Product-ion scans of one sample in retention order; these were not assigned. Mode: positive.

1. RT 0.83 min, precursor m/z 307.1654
strong (>30%): 292.1432 307.1648
medium (5-30%): 176.0933 204.0918 218.1030 219.1146 248.1152 249.1218 263.1389 293.1459
weak (<5%): 84.0805 110.0825 203.1176 220.1158 231.1150 264.1519 275.1405

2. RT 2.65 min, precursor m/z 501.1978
strong (>30%): 393.2096 501.1974
medium (5-30%): 86.0977 129.1016 136.0754 182.0825 217.1078 261.1284 281.0662 305.1540 307.0814 308.0833 325.0914 349.1835 351.1088 369.1183 394.2133 457.1773

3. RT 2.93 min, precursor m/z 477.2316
strong (>30%): 477.2317
medium (5-30%): 110.0723 120.0791 129.1028 136.0740 320.1384
weak (<5%): 70.0631 84.0799 212.1350 217.1372 231.1066 459.2510

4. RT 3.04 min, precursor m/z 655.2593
strong (>30%): 655.2585
medium (5-30%): 635.2890
weak (<5%): 129.1002 159.0932 622.0446 636.2901

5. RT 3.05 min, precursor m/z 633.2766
strong (>30%): 633.2765
medium (5-30%): 102.0584 129.1021 181.0211 201.1207 242.0767 307.0810 393.2111 395.1371 457.1804 525.2916 526.2938
weak (<5%): 86.0974 215.1390

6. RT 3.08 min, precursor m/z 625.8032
strong (>30%): 622.0288 623.0312
medium (5-30%): 540.0061 541.0077 624.0331
weak (<5%): 477.9883

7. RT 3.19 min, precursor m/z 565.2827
strong (>30%): 565.2831
medium (5-30%): 129.1008 136.0738
weak (<5%): 110.0714 120.0789 199.1176 240.1414 303.1443

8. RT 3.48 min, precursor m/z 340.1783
strong (>30%): 89.0592 133.0839 177.1121 340.1783

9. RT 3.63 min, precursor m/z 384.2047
strong (>30%): 89.0596 133.0849 384.2039
medium (5-30%): 144.0764 177.1157 254.0743 381.2039

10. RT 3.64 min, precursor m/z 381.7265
strong (>30%): 89.0588 133.0852
medium (5-30%): 83.0485 240.1106

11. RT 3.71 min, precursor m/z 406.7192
strong (>30%): 89.0591 133.0852 177.1125 228.0703 406.7202
medium (5-30%): 102.0671 124.0791 129.1011 134.0862 148.0895 199.0909

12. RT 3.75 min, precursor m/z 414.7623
strong (>30%): 89.0594 133.0854
medium (5-30%): 73.0272 80.0543 102.0666 124.0813 177.1111 188.1005
weak (<5%): 87.0426 120.0804 134.0888

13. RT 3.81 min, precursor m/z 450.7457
strong (>30%): 89.0594 133.0845 450.7460
medium (5-30%): 87.0449 120.0784 124.0809 144.0775 177.1125 447.7381
weak (<5%): 102.0672 166.0899 200.0953 243.1186 349.1868 355.0425

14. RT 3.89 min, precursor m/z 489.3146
strong (>30%): 89.0592 133.0853 177.1113
medium (5-30%): 102.0673 124.0801 134.0890 144.0767 146.0942 155.0991 166.0887 221.1372 240.1123 469.2477
weak (<5%): 87.0431 188.1011 265.1650 375.1949

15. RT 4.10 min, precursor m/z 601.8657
strong (>30%): 89.0603 133.0869 144.0777 177.1133
medium (5-30%): 87.0450 102.0683 117.0926 124.0811 131.0719 155.1000 166.0916 178.1194 188.1049 199.1278 210.1187 221.1417 265.1664
weak (<5%): 134.0910

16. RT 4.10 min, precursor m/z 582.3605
strong (>30%): 89.0606 102.0688 124.0818 133.0869 177.1134
medium (5-30%): 73.0288 80.0543 87.0447 111.0733 117.0889 131.0721 146.0976 155.0988 178.0512 221.1413
weak (<5%): 120.0802 129.1038 265.1675

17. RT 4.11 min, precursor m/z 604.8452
strong (>30%): 133.0867 604.8452
medium (5-30%): 89.0605 102.0683 124.0814 144.0787 166.0905 177.1141
weak (<5%): 80.0542 87.0449 146.0950 155.1001 175.0965 178.1169 221.1426 343.1700 422.2482 439.2789

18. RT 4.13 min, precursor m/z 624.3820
strong (>30%): 622.0381
medium (5-30%): 133.0874 540.0153
weak (<5%): 89.0608 477.9968

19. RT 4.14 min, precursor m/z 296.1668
strong (>30%): 110.0616 124.0766 125.0842 211.1257 285.1631 286.1672
medium (5-30%): 96.0817 126.0952 136.0776 164.0716 212.1326 225.1430 226.1483 239.1555 269.1309 270.1397 271.1487 283.1509

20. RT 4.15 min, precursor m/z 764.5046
strong (>30%): 158.1222
medium (5-30%): 83.0516 116.0742 116.1101 159.1257 606.4033

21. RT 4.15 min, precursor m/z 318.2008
strong (>30%): 127.0538 140.0569 214.1253
medium (5-30%): 91.0568 100.0784 117.0729 129.0733 131.0888 141.0598 143.0895 157.1055 171.1000 197.0976 271.1520

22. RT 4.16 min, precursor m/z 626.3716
strong (>30%): 133.0898 623.0521 626.3676
medium (5-30%): 89.0623 102.0701 124.0844 177.1178 541.0260 622.0443 624.0569
weak (<5%): 87.0459 146.0994 155.1037

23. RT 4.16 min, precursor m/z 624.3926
strong (>30%): 622.0490
medium (5-30%): 540.0234
weak (<5%): 478.0064

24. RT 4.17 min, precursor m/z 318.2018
strong (>30%): 91.0570 127.0540 140.0573 214.1258
medium (5-30%): 99.0219 100.0788 117.0733 129.0740 131.0896 141.0603 143.0895 157.1062 171.1006 197.0985 271.1532
weak (<5%): 142.0530

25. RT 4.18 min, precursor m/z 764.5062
strong (>30%): 158.1227
medium (5-30%): 83.0513 116.0747 116.1100 159.1266 574.3810 606.4053
weak (<5%): 127.0784

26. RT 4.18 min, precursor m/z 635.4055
strong (>30%): 448.2764 449.2770 465.3029
medium (5-30%): 89.0622 100.0781 133.0907 197.0990 214.1265 221.1448 361.2058 362.2043 447.2939 450.2804 466.3031
weak (<5%): 171.1031 252.1847 467.3064 635.4030

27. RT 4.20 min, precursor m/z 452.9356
strong (>30%): 89.0609 133.0872 177.1143
medium (5-30%): 84.0830 110.0712 124.0812 144.0786 155.1010 156.0161 167.1215 174.0754 202.1610 206.1229 221.1427 233.0752 276.1887 277.1030 450.3091

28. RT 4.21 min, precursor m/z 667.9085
strong (>30%): 89.0608 133.0881 144.0788 177.1144 221.1432
medium (5-30%): 87.0437 102.0682 111.0735 124.0810 129.1028 136.0780 155.1015 166.0902 178.0509 188.1065 215.1425 523.2850 622.0375

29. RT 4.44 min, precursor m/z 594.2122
strong (>30%): 84.0815 156.0106 261.1606 420.1899
medium (5-30%): 140.0169 200.1418 259.1432 260.1484 263.1762 277.1539 343.1650 344.1673 407.2169 416.1627 419.1819 421.1930 437.1877 456.2194

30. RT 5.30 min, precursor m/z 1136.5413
strong (>30%): 591.3181 1136.5332
medium (5-30%): 466.2340 467.2403 468.2392 589.3045 592.3248 888.3754 889.3919 980.5044 981.5000 1011.4539 1012.4501 1013.4650 1014.4756
weak (<5%): 465.2168 558.2971

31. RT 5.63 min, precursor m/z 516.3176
strong (>30%): 176.1069 380.2029
medium (5-30%): 177.1095 238.1024 320.1436 338.1547 339.1588 381.2058 406.1823 429.2307 447.2400
weak (<5%): 407.1842

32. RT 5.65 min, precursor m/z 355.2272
strong (>30%): 164.0705 176.1070
medium (5-30%): 120.0442 165.0730 177.1111

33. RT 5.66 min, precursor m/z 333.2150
strong (>30%): 176.1066
medium (5-30%): 120.0427 164.0702 177.1089

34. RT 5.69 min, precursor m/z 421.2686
strong (>30%): 176.1074
medium (5-30%): 164.0702 177.1086
weak (<5%): 220.1354 277.0848

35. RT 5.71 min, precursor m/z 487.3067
strong (>30%): 176.1064
medium (5-30%): 164.0698 177.1088

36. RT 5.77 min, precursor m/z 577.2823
strong (>30%): 311.1263
medium (5-30%): 142.9381 312.1287 313.1246

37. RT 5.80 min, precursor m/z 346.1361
strong (>30%): 136.9210 154.9311
medium (5-30%): 172.9418 225.1513 305.1086 323.1183
weak (<5%): 138.9170

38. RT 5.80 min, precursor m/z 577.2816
strong (>30%): 311.1259
medium (5-30%): 142.9380 312.1283 313.1242

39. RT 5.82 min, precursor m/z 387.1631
strong (>30%): 136.9212 154.9325
medium (5-30%): 172.9416 305.1086 323.1198 341.1295
weak (<5%): 225.1514

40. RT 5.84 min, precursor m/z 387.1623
strong (>30%): 136.9212 154.9317
medium (5-30%): 138.9173 172.9428 272.8358 305.1091 323.1204 341.1321
weak (<5%): 225.1516 306.1133

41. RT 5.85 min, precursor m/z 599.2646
strong (>30%): 311.1261
medium (5-30%): 142.9378 312.1286 313.1239 599.2651

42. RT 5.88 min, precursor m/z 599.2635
strong (>30%): 311.1270
medium (5-30%): 142.9379 312.1290 313.1238 599.2634

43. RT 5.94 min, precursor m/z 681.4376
strong (>30%): 415.2822
medium (5-30%): 293.2213 311.1263 413.2669 414.2695 416.2856 632.3787

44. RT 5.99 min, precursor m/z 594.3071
strong (>30%): 311.1257
medium (5-30%): 142.9377 312.1279
weak (<5%): 256.8724

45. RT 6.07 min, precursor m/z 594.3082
strong (>30%): 311.1255
medium (5-30%): 89.0594 133.0845 142.9393 165.0907 177.1121 191.1070 205.1586 249.1848 293.2110 312.1308 313.1303 575.3809 592.4092

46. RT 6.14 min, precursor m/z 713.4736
strong (>30%): 713.4730
weak (<5%): 89.0635 133.0905 158.1244

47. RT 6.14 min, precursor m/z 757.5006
strong (>30%): 757.5010
weak (<5%): 89.0631 133.0905 177.1188

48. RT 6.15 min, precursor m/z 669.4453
strong (>30%): 669.4454
weak (<5%): 89.0627 113.0635 133.0909 134.0941 144.0826 166.0968 177.1187 188.1098 221.1486 481.2804 522.3297 525.3082 569.3378 613.3633 632.4003 632.8991 657.3923

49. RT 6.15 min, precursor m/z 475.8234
strong (>30%): 89.0628 133.0905 147.0857 177.1182 191.1133 305.1694 349.1963 393.2242 437.2525
medium (5-30%): 87.0475 144.0817 173.1019 259.2150 261.1410 407.2196 438.2565 451.2480 465.2636

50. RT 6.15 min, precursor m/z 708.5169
strong (>30%): 89.0628 133.0906 177.1183
medium (5-30%): 87.0472 131.0755 134.0939 144.0822 147.0864 175.1032 178.1217 221.1465 259.2151 265.1750 566.3577 566.8595 657.3977 676.4276 708.5142

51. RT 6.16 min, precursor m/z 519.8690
strong (>30%): 89.0658 133.0952 147.0909 177.1245 437.2676 481.2970
medium (5-30%): 87.0498 102.0748 124.0894 144.0871 191.1203 221.1538 259.2241 305.1798 349.2091 393.2387 451.2625 495.2927

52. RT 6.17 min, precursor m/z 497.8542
strong (>30%): 89.0659 133.0951 147.0909 177.1245 437.2681 481.2974
medium (5-30%): 102.0747 124.0890 144.0872 166.1015 173.1088 191.1202 259.2246 305.1784 349.2091 393.2384 451.2642 495.2934

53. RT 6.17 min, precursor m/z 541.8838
strong (>30%): 89.0658 133.0951 177.1246 481.2969 525.3267
medium (5-30%): 102.0747 124.0894 144.0869 147.0906 166.1018 191.1208 221.1545 259.2241 349.2086 393.2375 437.2676 495.2921 539.3225

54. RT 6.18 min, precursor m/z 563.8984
strong (>30%): 89.0658 133.0951 177.1246 525.3262
medium (5-30%): 87.0496 144.0871 147.0908 155.1096 166.1016 191.1203 221.1540 259.2246 349.2093 393.2384 437.2689 481.2968 495.2931 539.3230

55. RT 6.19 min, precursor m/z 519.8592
strong (>30%): 89.0644 133.0927 147.0882 177.1210 437.2595 481.2892
medium (5-30%): 87.0484 102.0720 144.0840 173.1050 184.0821 191.1170 221.1503 305.1742 349.2029 393.2311 451.2546 495.2810

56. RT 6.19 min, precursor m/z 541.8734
strong (>30%): 89.0644 133.0926 144.0842 177.1209 481.2881 525.3169
medium (5-30%): 87.0488 102.0724 124.0876 147.0876 166.0990 191.1163 349.2020 393.2312 437.2585 495.2850 526.3195 539.3127

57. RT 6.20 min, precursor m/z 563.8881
strong (>30%): 89.0643 133.0925 177.1214 525.3178
medium (5-30%): 102.0727 124.0870 144.0845 147.0878 166.0992 191.1177 221.1497 349.2017 393.2310 437.2591 481.2867 495.2855 526.3191 539.3111

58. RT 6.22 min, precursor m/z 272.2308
strong (>30%): 90.0575
medium (5-30%): 81.0719 95.0875 109.1043
weak (<5%): 71.0878 85.1045

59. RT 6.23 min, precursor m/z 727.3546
strong (>30%): 727.3551
weak (<5%): 133.0900 177.1178 233.1964 277.2253 607.4030 625.4131 626.4158 627.4198 628.4226

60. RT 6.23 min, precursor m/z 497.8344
strong (>30%): 89.0623 133.0896 147.0858 177.1161 437.2494 481.2768
medium (5-30%): 124.0836 144.0813 166.0940 191.1127 259.2156 261.1399 305.1664 349.1962 393.2229 438.2522 451.2465 495.2729

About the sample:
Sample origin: Homo sapiens
Instrument: maXis
Preparation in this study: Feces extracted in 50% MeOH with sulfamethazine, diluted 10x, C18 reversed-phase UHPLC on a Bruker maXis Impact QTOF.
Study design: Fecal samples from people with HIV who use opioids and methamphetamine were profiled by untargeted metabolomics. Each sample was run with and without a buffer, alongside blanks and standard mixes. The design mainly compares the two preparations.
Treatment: with buffer
Clinical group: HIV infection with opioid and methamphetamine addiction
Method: C18 RP-UHPLC, Bruker maXis Impact
Material: feces
Extract: 50% methanol
Project: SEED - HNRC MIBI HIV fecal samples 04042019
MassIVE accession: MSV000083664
